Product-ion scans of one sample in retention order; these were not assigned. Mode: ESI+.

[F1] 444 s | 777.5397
[137.0606,1%] / [237.1120,1%] / [421.2328,1%] / [708.4960,1%] / [777.5395,100%]

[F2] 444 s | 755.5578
[99.0838,15%] / [115.0754,12%] / [117.0916,9%] / [118.0942,6%] / [157.1233,32%] / [165.0548,6%] / [175.1341,5%] / [421.2440,5%] / [482.3669,6%] / [751.5142,10%] / [752.4236,5%] / [752.5280,100%] / [753.5293,45%]

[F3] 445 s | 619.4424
[331.9592,11%] / [351.9590,6%] / [353.9642,6%] / [393.9765,18%] / [395.9715,6%] / [413.9782,14%] / [415.9747,15%] / [455.9950,25%] / [475.9997,20%] / [477.9955,34%] / [540.0107,100%] / [541.0198,6%] / [558.0197,32%] / [619.4438,77%]

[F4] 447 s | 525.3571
[223.0941,3%] / [237.1139,8%] / [293.1402,4%] / [295.1512,6%] / [343.2289,4%] / [481.3723,3%] / [523.3472,7%] / [525.3551,100%]

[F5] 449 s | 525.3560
[157.1224,2%] / [197.0801,2%] / [223.0945,2%] / [337.1671,3%] / [343.2272,2%] / [409.2314,2%] / [523.3095,2%] / [525.3536,100%]

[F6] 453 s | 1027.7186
[209.0768,3%] / [453.2117,3%] / [1027.7206,100%]

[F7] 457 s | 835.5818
[128.9552,2%] / [137.0620,1%] / [195.1028,1%] / [197.0821,1%] / [464.2658,1%] / [835.5826,100%]

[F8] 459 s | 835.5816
[835.2742,1%] / [835.4315,1%] / [835.5818,100%]

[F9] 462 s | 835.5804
[835.5803,100%]

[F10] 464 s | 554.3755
[123.0402,2%] / [181.0834,3%] / [311.1434,2%] / [462.2492,2%] / [463.2600,2%] / [478.2410,6%] / [523.2676,2%] / [524.2771,2%] / [525.2943,4%] / [535.2753,12%] / [536.2758,5%] / [551.2685,29%] / [552.2718,11%] / [554.3761,100%]

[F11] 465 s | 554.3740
[164.9287,2%] / [193.1223,1%] / [237.1093,2%] / [249.1200,1%] / [251.1330,2%] / [349.2027,2%] / [478.2447,4%] / [479.2538,3%] / [523.2645,2%] / [525.2888,2%] / [535.2739,6%] / [551.2698,18%] / [552.2649,9%] / [554.3749,100%]

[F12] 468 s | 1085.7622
[193.0825,7%] / [249.1115,5%] / [1085.7606,100%]

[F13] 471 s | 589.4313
[117.0593,3%] / [123.0408,4%] / [181.0840,5%] / [209.0801,4%] / [237.1132,4%] / [369.1942,3%] / [554.3723,10%] / [554.8751,6%] / [589.4331,100%]

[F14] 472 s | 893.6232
[411.1998,1%] / [515.2495,1%] / [893.6243,100%]

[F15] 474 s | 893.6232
[157.1256,1%] / [197.0816,1%] / [337.1675,1%] / [893.6229,100%]

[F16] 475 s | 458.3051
[121.0627,5%] / [137.0576,7%] / [165.0531,4%] / [179.1046,12%] / [181.0849,9%] / [187.1477,4%] / [197.0818,13%] / [295.1518,5%] / [403.2865,5%] / [437.2985,5%] / [455.2345,5%] / [455.2991,6%] / [458.3055,100%]

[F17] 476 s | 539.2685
[181.0891,2%] / [193.0848,2%] / [221.1150,4%] / [235.1313,3%] / [237.1110,3%] / [267.1213,2%] / [293.1350,3%] / [309.1628,2%] / [480.2522,6%] / [481.2665,3%] / [495.2801,3%] / [510.2318,3%] / [537.3435,2%] / [539.2681,100%]

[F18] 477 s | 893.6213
[893.4355,1%] / [893.6219,100%]

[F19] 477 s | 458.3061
[121.0624,6%] / [123.0433,8%] / [181.0861,5%] / [210.0874,5%] / [271.1202,4%] / [311.1475,5%] / [458.3045,100%]

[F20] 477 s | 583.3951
[117.0942,1%] / [123.0397,2%] / [177.0897,1%] / [205.0849,1%] / [237.1080,1%] / [293.1411,1%] / [311.1486,1%] / [325.1640,1%] / [581.3750,1%] / [583.3954,100%]

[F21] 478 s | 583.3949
[117.0939,1%] / [123.0418,1%] / [137.0580,2%] / [167.0705,1%] / [181.0824,1%] / [267.1213,1%] / [347.1927,1%] / [389.2537,1%] / [580.3873,1%] / [583.3950,100%]

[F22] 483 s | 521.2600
[97.0663,3%] / [107.0860,2%] / [163.0739,3%] / [193.0834,3%] / [448.2273,2%] / [462.2465,8%] / [463.2520,3%] / [492.2246,2%] / [493.2634,3%] / [519.2640,53%] / [519.3708,3%] / [521.2570,100%]

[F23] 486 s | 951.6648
[951.4413,1%] / [951.5062,1%] / [951.6652,100%]

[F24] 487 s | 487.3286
[97.0648,2%] / [109.0641,2%] / [135.0873,3%] / [209.0781,3%] / [223.0958,2%] / [239.0957,2%] / [466.3082,2%] / [485.3649,3%] / [487.3255,100%]

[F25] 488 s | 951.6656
[157.1227,1%] / [195.1008,1%] / [197.0914,1%] / [951.6642,100%]

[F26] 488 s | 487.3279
[123.0428,2%] / [123.0794,2%] / [183.0651,2%] / [197.0801,2%] / [209.0775,1%] / [223.1347,1%] / [283.1183,1%] / [429.2789,1%] / [467.2971,1%] / [485.3523,2%] / [487.3279,100%]

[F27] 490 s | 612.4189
[117.0925,1%] / [123.0414,1%] / [181.0869,1%] / [193.0802,1%] / [237.1107,2%] / [253.1071,1%] / [279.1247,1%] / [295.1530,1%] / [311.1525,1%] / [325.1685,1%] / [609.4231,1%] / [610.3659,1%] / [612.4167,100%]

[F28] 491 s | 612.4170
[123.0410,2%] / [137.0582,2%] / [147.1172,1%] / [175.1330,1%] / [181.0882,2%] / [235.1307,1%] / [237.1125,3%] / [253.1009,1%] / [313.2065,1%] / [337.1600,1%] / [539.2507,1%] / [610.2714,1%] / [610.3598,1%] / [612.4163,100%]

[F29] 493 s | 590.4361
[108.0853,18%] / [115.0759,20%] / [117.0921,33%] / [123.0393,40%] / [123.0843,18%] / [137.0553,36%] / [175.1336,28%] / [237.1095,36%] / [249.1485,18%] / [285.1276,19%] / [533.2608,100%] / [535.2584,19%]

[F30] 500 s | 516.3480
[123.0432,4%] / [137.0566,5%] / [165.0542,4%] / [177.0889,3%] / [179.0682,2%] / [181.0862,4%] / [195.1021,2%] / [197.0795,3%] / [237.1090,4%] / [257.2495,3%] / [359.0368,2%] / [495.3251,3%] / [514.2991,3%] / [516.3490,100%]

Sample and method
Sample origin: Ceratotherium simum simum
MS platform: maXis
Study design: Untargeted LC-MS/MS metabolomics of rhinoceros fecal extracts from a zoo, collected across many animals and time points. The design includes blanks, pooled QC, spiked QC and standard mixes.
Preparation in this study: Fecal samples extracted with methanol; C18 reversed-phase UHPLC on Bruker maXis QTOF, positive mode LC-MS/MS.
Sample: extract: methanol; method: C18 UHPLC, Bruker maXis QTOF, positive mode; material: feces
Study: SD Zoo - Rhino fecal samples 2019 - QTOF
